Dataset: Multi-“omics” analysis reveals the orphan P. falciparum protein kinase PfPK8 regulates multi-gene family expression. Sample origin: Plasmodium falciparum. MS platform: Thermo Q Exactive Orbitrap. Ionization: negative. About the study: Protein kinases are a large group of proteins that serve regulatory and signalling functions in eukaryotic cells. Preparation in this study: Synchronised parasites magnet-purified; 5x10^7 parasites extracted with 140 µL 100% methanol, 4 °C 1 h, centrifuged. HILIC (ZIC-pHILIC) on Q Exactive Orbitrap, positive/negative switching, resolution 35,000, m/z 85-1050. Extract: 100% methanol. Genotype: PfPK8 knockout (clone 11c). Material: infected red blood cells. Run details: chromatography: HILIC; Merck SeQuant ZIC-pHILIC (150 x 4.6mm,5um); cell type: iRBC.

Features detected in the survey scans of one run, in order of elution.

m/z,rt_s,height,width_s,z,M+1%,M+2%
96.962,742,3.8e5,6,-,-,-
435.227,742,2.9e5,43,-,-,-
597.386,742,1.2e5,27,-,-,-
138.875,742,1.2e5,21,-,-,-
244.119,742,1.0e5,30,-,-,-
390.171,742,1.0e5,13,-,-,-
218.052,742,9.6e4,30,-,-,-
166.045,742,8.4e4,12,-,-,-
400.130,742,8.1e4,11,-,-,-
136.892,742,6.0e4,25,-,-,-
487.231,742,6.0e4,12,-,-,-
245.064,742,5.8e4,12,-,-,-
940.646,742,5.8e4,13,-,-,-
334.092,742,5.3e4,7,-,-,-
406.210,742,5.0e4,16,-,-,-
141.031,743,2.6e5,12,-,-,-
258.135,743,1.5e5,48,-,-,-
223.991,743,6.7e4,12,-,-,-
304.999,743,5.4e4,9,-,-,-
276.108,743,5.3e4,13,-,-,-
134.865,744,4.1e5,52,-,-,-
164.048,744,2.8e5,12,-,-,-
303.084,744,1.8e5,16,-,-,-
263.134,744,1.7e5,46,-,-,-
303.002,744,1.7e5,13,-,-,-
161.046,744,1.5e5,24,-,-,-
298.116,744,1.2e5,13,1,16,-
96.960,744,1.1e5,7,-,-,-
293.128,744,1.1e5,29,-,-,-
337.109,744,7.4e4,12,-,-,-
399.189,744,6.5e4,12,-,-,-
864.570,744,6.1e4,17,-,-,-
375.069,744,5.1e4,11,-,-,-
132.868,745,4.1e5,52,-,-,-
164.035,745,3.6e5,29,-,-,-
136.863,745,1.7e5,53,-,-,-
215.033,745,1.3e5,21,-,-,-
437.223,745,1.1e5,25,-,-,-
207.054,745,1.0e5,10,-,-,-
503.301,745,9.8e4,32,-,-,-
939.642,745,7.5e4,14,-,-,-
221.154,745,6.2e4,23,-,-,-
279.129,745,5.8e4,20,-,-,-
356.219,745,5.7e4,19,-,-,-
357.088,745,5.4e4,30,-,-,-
230.103,745,5.3e4,7,-,-,-
312.086,745,4.7e4,8,-,-,-
96.975,746,3.0e5,33,-,-,-
265.132,746,8.5e4,23,-,-,-
311.045,747,4.2e5,12,1,13,40
426.163,747,2.8e5,12,1,21,-
258.182,747,2.6e5,20,1,16,-
329.153,747,2.3e5,36,-,-,-
435.119,747,1.9e5,12,1,11,-
277.132,747,1.8e5,42,-,-,-
342.076,747,1.4e5,13,1,17,-
209.060,747,1.3e5,13,-,-,-
311.169,747,1.0e5,47,-,-,-
331.150,747,6.7e4,13,-,-,-
268.071,747,5.6e4,11,-,-,-
651.143,747,5.3e4,16,-,-,-
288.120,747,5.1e4,7,-,-,-
219.045,748,4.2e5,41,-,-,-
229.048,748,3.6e5,19,1,11,35
405.227,748,2.2e5,33,-,-,-
370.234,748,2.2e5,52,-,-,-
243.099,748,1.8e5,35,-,-,-
225.099,748,1.4e5,13,-,-,-
423.208,748,1.3e5,51,-,-,-
150.887,748,1.2e5,39,-,-,-
136.877,748,1.0e5,20,-,-,-
96.980,748,7.8e4,11,-,-,-
462.140,748,7.4e4,13,-,-,-
249.137,748,7.4e4,18,1,29,-
262.141,748,7.0e4,26,-,-,-
344.040,748,5.7e4,11,-,-,-
273.101,748,5.2e4,20,-,-,-
363.972,748,5.0e4,16,-,-,-
177.041,748,4.9e4,11,-,-,-
258.154,748,4.7e4,21,-,-,-
242.115,749,3.8e5,13,1,9,-
572.080,749,3.6e5,13,-,-,-
631.247,749,2.5e5,14,1,39,-
98.960,749,2.3e5,4,-,-,-
289.104,749,1.4e5,13,-,-,-
199.001,749,1.4e5,10,-,-,-
304.016,749,1.3e5,42,-,-,-
211.992,749,9.6e4,11,-,-,-
442.194,749,9.2e4,14,-,-,-
130.957,749,8.0e4,14,-,-,-
205.075,749,8.0e4,21,-,-,-
154.881,749,5.6e4,10,-,-,-
152.048,750,4.6e5,11,-,-,-
110.899,750,1.7e5,37,-,-,-
471.215,750,1.6e5,11,2,52,-
209.994,750,1.1e5,11,-,-,-
146.046,750,9.9e4,38,-,-,-
294.159,750,8.4e4,18,-,-,-
236.105,750,6.3e4,39,-,-,-
295.050,750,4.7e4,7,-,-,-
217.030,751,5.6e4,15,-,-,-
170.082,751,5.1e4,16,-,-,-
318.061,752,4.4e5,13,1,14,40
164.837,752,3.6e5,5,-,-,-
166.835,752,1.9e5,8,-,-,-
154.045,752,1.6e5,12,-,-,-
368.158,752,1.5e5,14,-,-,-
208.935,752,8.8e4,17,-,-,-
325.184,752,8.1e4,16,-,-,-
135.945,752,6.8e4,110,-,-,-
171.006,752,6.6e4,9,-,-,-
160.062,752,4.8e4,23,-,-,-
282.084,753,3.8e5,12,1,6,-
108.902,753,2.5e5,36,-,-,-
132.946,753,2.0e5,26,-,-,-
196.065,753,1.9e5,38,-,-,-
456.173,753,1.2e5,13,1,30,-
306.013,753,1.1e5,40,-,-,-
445.699,753,9.9e4,10,-,-,-
788.545,753,9.5e4,142,-,-,-
573.083,753,8.9e4,12,-,-,-
134.943,753,8.6e4,21,-,-,-
417.162,753,7.6e4,21,-,-,-
742.541,753,5.3e4,7,-,-,-
168.858,753,5.1e4,25,-,-,-
210.842,753,4.8e4,14,-,-,-
268.801,753,4.8e4,10,-,-,-
316.115,754,3.7e5,14,-,-,-
96.922,754,1.7e5,23,-,-,-
352.092,754,1.2e5,14,-,-,-
99.970,754,1.2e5,33,-,-,-
495.192,754,9.3e4,11,-,-,-
181.039,755,8.0e4,11,-,-,-
259.093,755,6.7e4,10,-,-,-
354.089,755,5.4e4,9,-,-,-
248.054,755,3.6e5,42,-,-,-
169.098,755,2.1e5,37,-,-,-
128.892,755,2.0e5,17,-,-,-
544.226,755,6.6e4,11,-,-,-
789.548,755,5.3e4,13,-,-,-
297.243,755,4.9e4,12,-,-,-
494.189,756,3.4e5,14,-,-,-
197.808,756,2.5e5,4,-,-,-
195.811,756,2.0e5,5,-,-,-
530.166,756,5.6e4,10,-,-,-
165.040,757,3.9e5,15,-,-,-
142.973,757,1.3e5,15,-,-,-
140.976,757,1.2e5,14,-,-,-
132.886,757,1.0e5,14,-,-,-
195.976,757,9.8e4,15,-,-,-
193.979,757,6.7e4,13,-,-,-
317.118,757,5.9e4,9,-,-,-
197.973,757,5.8e4,8,-,-,-
112.973,758,1.6e5,14,-,-,-
863.565,758,1.3e5,39,-,-,-
488.236,758,1.3e5,52,-,-,-
146.867,758,9.1e4,16,-,-,-
197.033,758,5.4e4,7,-,-,-
130.889,759,2.1e5,16,-,-,-
528.738,759,1.5e5,12,2,45,-
144.870,759,9.5e4,16,-,-,-
230.086,759,7.3e4,16,-,-,-
586.273,759,5.1e4,9,-,-,-
112.999,761,1.5e5,9,-,-,-
112.969,761,5.1e4,16,-,-,-
98.978,761,4.7e4,13,-,-,-
201.088,762,4.5e5,13,-,-,-
320.092,762,3.0e5,14,-,-,-
209.976,762,8.7e4,13,-,-,-
358.125,762,7.8e4,14,-,-,-
459.119,762,6.7e4,9,-,-,-
699.083,762,4.8e4,6,-,-,-
112.996,763,4.6e5,10,-,-,-
161.057,763,3.6e5,19,-,-,-
195.811,763,3.6e5,4,-,-,-
97.973,763,2.9e5,34,-,-,-
528.237,763,2.8e5,13,1,24,-
199.805,763,2.5e5,8,-,-,-
150.033,763,2.3e5,12,-,-,-
154.062,763,1.3e5,33,-,-,-
96.922,763,1.1e5,5,-,-,-
237.062,763,9.7e4,13,-,-,-
100.971,763,9.1e4,24,-,-,-
162.839,763,9.1e4,3,-,-,-
152.030,763,8.7e4,8,-,-,-
700.077,763,7.4e4,12,-,-,-
96.977,764,3.9e5,4,-,-,-
98.973,764,3.1e5,6,-,-,-
276.092,764,1.2e5,21,-,-,-
248.033,764,7.2e4,19,-,-,-
201.802,764,6.1e4,6,-,-,-
686.117,764,4.7e4,11,-,-,-
374.132,765,1.7e5,12,1,27,-
152.884,765,1.3e5,40,-,-,-
207.979,765,1.1e5,12,-,-,-
231.098,766,4.3e5,39,-,-,-
145.051,766,1.9e5,52,-,-,-
114.990,766,1.3e5,35,-,-,-
96.981,766,1.1e5,11,-,-,-
361.092,766,7.5e4,7,-,-,-
210.842,766,4.7e4,8,-,-,-
96.963,767,3.7e5,4,-,-,-
377.113,767,1.4e5,10,-,-,-
529.191,767,7.7e4,9,-,-,-
96.978,768,2.1e5,4,-,-,-
650.139,768,1.3e5,34,-,-,-
347.103,768,1.2e5,18,1,18,-
507.081,768,1.1e5,19,-,-,-
503.301,768,1.0e5,20,-,-,-
96.922,768,1.0e5,5,-,-,-
263.070,768,9.7e4,17,-,-,-
473.200,768,9.5e4,12,-,-,-
265.132,768,7.9e4,14,-,-,-
218.067,768,7.9e4,21,-,-,-
311.958,768,7.8e4,10,-,-,-
208.934,768,7.2e4,14,-,-,-
313.955,768,6.3e4,8,-,-,-
652.139,768,5.9e4,12,-,-,-
302.099,768,5.8e4,9,-,-,-
598.390,768,5.2e4,9,-,-,-
257.151,769,3.2e5,52,-,-,-
202.083,769,1.9e5,15,-,-,-
218.040,769,1.8e5,10,-,-,-
386.238,769,1.7e5,161,-,-,-
332.110,769,1.5e5,12,-,-,-
383.074,769,1.4e5,10,-,-,-
698.079,769,1.4e5,30,-,-,-
172.831,769,1.1e5,16,-,-,-
168.836,769,1.1e5,13,-,-,-
295.984,769,1.0e5,5,-,-,-
131.046,769,9.9e4,32,-,-,-
187.109,769,9.5e4,9,-,-,-
281.127,769,9.5e4,10,-,-,-
130.957,769,9.5e4,6,-,-,-
273.120,769,6.5e4,9,-,-,-
330.077,769,6.1e4,14,-,-,-
720.061,769,5.9e4,19,-,-,-
257.078,769,5.9e4,12,-,-,-
135.030,769,5.6e4,8,-,-,-
278.164,769,5.5e4,14,-,-,-
102.056,769,5.0e4,10,-,-,-
120.045,769,4.8e4,6,-,-,-
275.986,769,4.7e4,7,-,-,-
112.992,770,3.9e5,22,-,-,-
421.211,770,3.7e5,49,1,30,-
231.062,770,1.7e5,19,-,-,-
170.833,770,1.4e5,44,-,-,-
159.066,770,1.4e5,43,-,-,-
158.046,770,1.2e5,12,-,-,-
243.135,770,8.7e4,15,-,-,-
407.224,770,7.8e4,17,-,-,-
325.147,770,7.7e4,7,-,-,-
404.014,770,6.2e4,15,-,-,-
174.828,770,6.0e4,7,-,-,-
385.071,770,6.0e4,8,-,-,-
119.050,770,6.0e4,67,-,-,-
290.088,771,2.8e5,14,1,14,-
408.203,771,7.9e4,11,-,-,-
939.642,771,6.6e4,15,-,-,-
297.981,771,6.4e4,10,-,-,-
287.041,771,5.2e4,18,-,-,-
372.223,772,2.5e5,18,1,21,-
449.112,772,7.7e4,12,-,-,-
224.056,772,7.3e4,15,-,-,-
255.996,772,6.9e4,12,-,-,-
262.076,772,5.7e4,16,-,-,-
234.015,772,5.6e4,5,-,-,-
475.306,772,5.3e4,12,-,-,-
87.008,772,4.9e4,16,-,-,-
89.024,773,3.9e5,85,-,-,-
253.999,773,1.2e5,13,-,-,-
188.056,773,1.0e5,26,-,-,-
158.082,773,8.1e4,98,-,-,-
103.015,773,7.9e4,81,-,-,-
434.094,773,7.7e4,7,-,-,-
142.051,773,6.6e4,39,-,-,-
169.834,773,5.3e4,14,-,-,-
130.051,774,6.0e4,13,-,-,-
193.051,774,5.7e4,30,-,-,-
157.051,774,5.5e4,51,-,-,-
238.025,776,3.4e5,11,1,20,39
233.031,776,1.1e5,9,-,-,-
373.208,776,8.6e4,15,-,-,-
269.248,776,7.0e4,45,-,-,-
474.257,776,5.3e4,13,-,-,-
187.061,777,6.1e4,20,-,-,-
399.096,777,5.0e4,11,-,-,-
260.007,777,4.8e4,7,-,-,-
383.123,778,1.3e5,10,1,19,-
391.154,778,9.5e4,9,-,-,-
202.049,779,3.6e5,10,-,-,-
199.805,779,2.8e5,3,-,-,-
218.022,779,9.3e4,11,-,-,-
191.067,780,1.3e5,20,-,-,-
112.979,780,1.2e5,5,-,-,-
431.154,780,7.6e4,15,-,-,-
286.057,780,5.8e4,9,-,-,-
99.045,780,4.9e4,69,-,-,-
242.041,781,8.2e4,10,-,-,-
355.198,781,5.2e4,12,-,-,-
112.994,782,3.7e5,21,-,-,-
176.076,782,6.5e4,17,-,-,-
122.025,782,4.9e4,13,-,-,-
113.000,783,8.2e4,13,-,-,-
203.053,783,6.2e4,23,-,-,-
229.155,783,5.5e4,34,-,-,-
197.054,783,5.4e4,13,-,-,-
143.083,784,1.4e5,66,-,-,-
340.058,784,6.1e4,15,-,-,-
311.100,784,6.1e4,14,-,-,-
213.186,785,5.0e4,50,-,-,-
664.117,786,1.5e5,14,1,34,-
250.081,787,1.2e5,12,-,-,-
211.001,787,9.4e4,15,-,-,-
210.088,787,7.2e4,15,-,-,-
475.149,787,6.1e4,19,-,-,-
268.105,788,2.4e5,16,1,10,-
144.975,788,9.9e4,58,-,-,-
312.082,788,9.9e4,12,-,-,-
112.973,788,8.7e4,10,-,-,-
906.603,788,5.0e4,12,1,50,-
100.985,789,2.7e5,61,-,-,-
241.156,789,1.4e5,65,-,-,-
741.499,789,1.2e5,34,-,-,-
364.118,790,1.4e5,13,1,24,-
540.053,790,8.5e4,35,-,-,-
632.172,790,7.5e4,65,-,-,-
662.102,792,3.2e5,33,-,-,-
487.254,792,1.9e5,14,-,-,-
646.107,792,1.5e5,14,1,25,-
160.949,792,7.8e4,39,-,-,-
524.058,792,6.0e4,11,-,-,-
251.065,792,5.5e4,30,-,-,-
511.111,793,2.3e5,13,1,22,-
516.231,793,2.3e5,16,1,28,-
116.960,793,1.2e5,57,-,-,-
226.164,793,9.7e4,68,-,-,-
369.251,793,9.0e4,59,-,-,-
510.268,793,5.8e4,13,1,30,-
288.120,793,5.3e4,11,-,-,-
740.497,794,3.5e5,56,-,-,-
112.996,794,1.7e5,11,-,-,-
399.250,794,1.2e5,62,-,-,-
122.968,794,7.5e4,29,-,-,-
678.500,795,2.5e5,65,-,-,-
345.141,795,8.4e4,17,-,-,-
257.612,796,6.4e4,15,-,-,-
112.977,797,3.1e5,17,-,-,-
663.105,797,9.4e4,33,-,-,-
329.062,797,8.1e4,22,-,-,-
90.971,797,4.9e4,57,-,-,-
123.902,798,3.6e5,96,-,-,-
125.900,798,2.2e5,76,-,-,-
412.031,798,1.1e5,48,-,-,-
127.897,798,6.6e4,43,-,-,-
739.498,799,4.6e5,62,-,-,-
164.039,800,4.3e5,11,-,-,-
471.105,800,2.7e5,46,1,19,-
253.081,800,1.2e5,12,-,-,-
350.042,800,1.1e5,22,-,-,-
453.335,800,5.9e4,31,-,-,-
858.844,801,4.9e4,12,2,92,-
517.164,801,4.8e4,25,-,-,-
344.033,802,1.3e5,22,1,10,-
635.142,802,1.2e5,16,1,31,-
94.980,803,4.5e5,155,-,-,-
630.274,803,4.5e5,14,1,33,-
683.435,803,9.2e4,14,1,41,-
314.634,804,1.0e5,13,2,36,-
306.039,804,9.5e4,4,-,-,-
766.108,804,9.5e4,12,1,38,-
131.035,804,9.2e4,65,-,-,-
306.124,804,6.8e4,5,-,-,-
909.602,804,6.4e4,12,1,58,-
679.504,804,5.7e4,37,-,-,-
444.247,805,1.5e5,16,1,23,-
218.078,805,1.3e5,14,-,-,-
213.161,805,1.2e5,68,-,-,-
360.153,805,1.1e5,11,1,23,-
309.109,805,1.1e5,15,1,13,-
306.106,805,8.3e4,22,-,-,-
619.237,806,8.0e4,15,-,-,-
306.090,807,7.9e4,25,-,-,-
382.550,807,7.1e4,14,-,-,-
578.162,808,7.1e4,10,-,-,-
185.082,808,4.9e4,80,-,-,-
675.121,809,1.9e5,17,-,-,-
390.020,809,9.3e4,14,-,-,-
369.041,810,1.1e5,16,-,-,-
558.146,810,7.9e4,11,1,19,-
218.067,810,1.8e5,13,-,-,-
1025.563,810,6.2e4,13,-,-,-
346.091,812,2.3e5,11,-,-,-
1000.203,812,1.1e5,11,1,48,-
307.034,812,1.0e5,12,-,-,-
1022.184,812,8.6e4,11,1,44,-
213.017,812,7.0e4,12,-,-,-
697.102,812,5.7e4,13,-,-,-
799.395,812,5.7e4,7,-,-,-
230.022,812,5.3e4,13,-,-,-
